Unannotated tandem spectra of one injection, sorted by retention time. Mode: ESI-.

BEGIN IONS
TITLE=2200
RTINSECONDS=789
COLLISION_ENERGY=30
473.1580 15
240.1842 15
179.0575 15
141.0140 10
133.0848 20
129.9777 15
127.0067 15
119.9476 24
112.9832 80
108.0175 10
104.9511 18
104.0456 10
102.9493 35
96.9713 100
92.9323 10
87.0085 15
78.9618 20
73.6103 10
70.4442 10
66.8000 10
60.3938 10
59.0113 79
END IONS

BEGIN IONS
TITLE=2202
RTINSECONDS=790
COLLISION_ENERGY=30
341.0867 10
249.0743 10
224.1555 10
209.0879 10
129.9748 10
128.9554 10
127.0015 13
125.1058 10
112.9863 58
102.9535 13
96.9730 16
92.9335 10
87.5191 6
84.0460 6
78.9586 10
76.4077 6
71.2689 6
68.9965 6
59.0127 100
58.5262 6
51.3916 6
49.9292 6
END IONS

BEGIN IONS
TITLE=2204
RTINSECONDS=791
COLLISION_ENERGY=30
178.7459 10
164.5448 10
160.6885 10
160.5121 10
158.1158 10
155.7603 10
146.9551 10
141.0289 14
133.0845 10
133.0367 10
126.9975 14
117.0376 10
116.3181 10
113.8599 10
112.9842 100
104.9559 10
103.0357 10
102.9509 29
96.9633 27
78.9501 10
59.0143 100
50.8610 10
END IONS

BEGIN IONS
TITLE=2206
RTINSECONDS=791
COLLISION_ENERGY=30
254.1149 15
249.0639 12
145.7666 10
141.0105 29
129.9748 24
128.9590 15
128.0323 10
127.0081 10
125.0899 10
121.9475 10
119.0455 10
112.9821 83
112.0375 10
111.8629 10
102.9509 34
98.3535 10
96.9646 15
91.0442 10
79.9587 10
59.0153 100
56.9276 10
54.4230 10
END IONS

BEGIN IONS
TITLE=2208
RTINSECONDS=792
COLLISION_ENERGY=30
341.1202 14
295.1073 14
249.0671 24
238.9364 14
209.1474 14
141.0124 24
130.9610 19
129.9693 10
129.6836 10
128.9595 10
127.0036 19
119.0235 19
118.9729 14
112.9874 95
104.9559 19
102.9573 19
92.9228 14
79.9585 19
73.0322 19
68.9995 24
59.0155 100
55.6122 10
END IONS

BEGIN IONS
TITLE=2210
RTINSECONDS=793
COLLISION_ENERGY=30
930.4839 15
479.5908 15
448.8202 15
330.9766 15
316.9161 19
249.0760 22
248.9598 24
238.9428 25
234.1100 15
157.0113 15
141.0125 15
127.0010 48
119.0369 22
116.9721 15
115.2515 10
112.9880 53
104.9580 15
102.9583 39
73.0296 15
68.4972 10
60.0935 10
59.0132 100
END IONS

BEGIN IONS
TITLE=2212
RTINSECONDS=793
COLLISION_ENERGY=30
248.9610 13
190.0457 13
179.0493 22
156.0949 13
141.0189 27
126.9973 30
119.0317 13
116.9744 13
112.9840 52
109.6117 9
102.9583 30
102.6501 9
97.0316 9
96.9659 9
89.0260 13
81.5770 9
78.3542 9
68.9988 9
64.0586 9
61.9928 9
59.0137 100
50.2252 9
END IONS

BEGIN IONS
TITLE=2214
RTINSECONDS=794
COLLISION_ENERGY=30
248.9691 18
152.0813 14
149.8825 9
142.0889 9
141.0519 13
141.0174 14
140.1084 9
129.9726 9
127.0797 9
127.0016 14
126.0918 9
119.9464 9
115.4757 9
114.9993 9
112.9846 100
111.0994 9
102.9545 25
84.0460 9
73.1302 9
66.5850 9
61.3506 9
59.0112 88
END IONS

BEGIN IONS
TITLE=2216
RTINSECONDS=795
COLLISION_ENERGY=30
383.1855 9
281.2167 9
252.9942 9
226.1402 12
180.9771 12
152.0764 12
141.0051 9
129.9731 6
127.0033 22
119.0385 6
115.0163 6
112.9858 59
104.9493 9
102.9582 10
96.9659 6
95.0312 9
92.9260 6
89.0228 6
78.9584 6
60.2710 6
59.0145 100
56.6745 6
END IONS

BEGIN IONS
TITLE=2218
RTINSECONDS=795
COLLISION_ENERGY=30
390.9107 11
248.9698 14
139.6626 7
135.4503 7
131.3568 7
129.9710 14
127.0033 25
119.6310 7
118.9867 7
114.0998 7
112.9817 36
109.9334 7
107.0806 7
102.9554 39
100.0811 7
99.0086 7
89.4781 7
83.0250 11
68.9910 7
65.8781 7
59.0113 100
52.6760 7
END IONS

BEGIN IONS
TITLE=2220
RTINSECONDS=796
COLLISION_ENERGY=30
344.9807 15
316.9412 20
248.9537 15
238.9291 15
153.0895 10
141.0068 15
131.1497 10
129.9731 25
128.8043 10
126.9995 25
126.1131 10
124.0728 15
120.6243 10
118.0121 15
116.9839 15
112.9883 90
103.0450 10
102.9565 30
94.9196 20
92.3765 10
68.9964 30
59.0140 100
END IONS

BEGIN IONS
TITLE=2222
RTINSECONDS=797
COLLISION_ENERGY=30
186.5700 18
179.0549 24
156.0927 24
141.0179 47
126.9948 24
118.9834 12
117.0273 12
115.3698 12
114.4257 12
114.3170 12
113.9986 12
112.9847 71
104.9542 35
102.9553 35
96.9722 12
92.9260 24
91.0394 24
84.0548 12
68.9953 18
67.5561 12
59.0142 100
50.0861 12
END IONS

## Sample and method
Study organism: Drosophila melanogaster
Mass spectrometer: Waters Xevo QTofMS
This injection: organism: Drosophila melanogaster; genotype: wild-type; sex: male; age: 7 days; strain: w1118
Project: Metabolomic analysis of lipt2 mutants in drosophila melanogaster
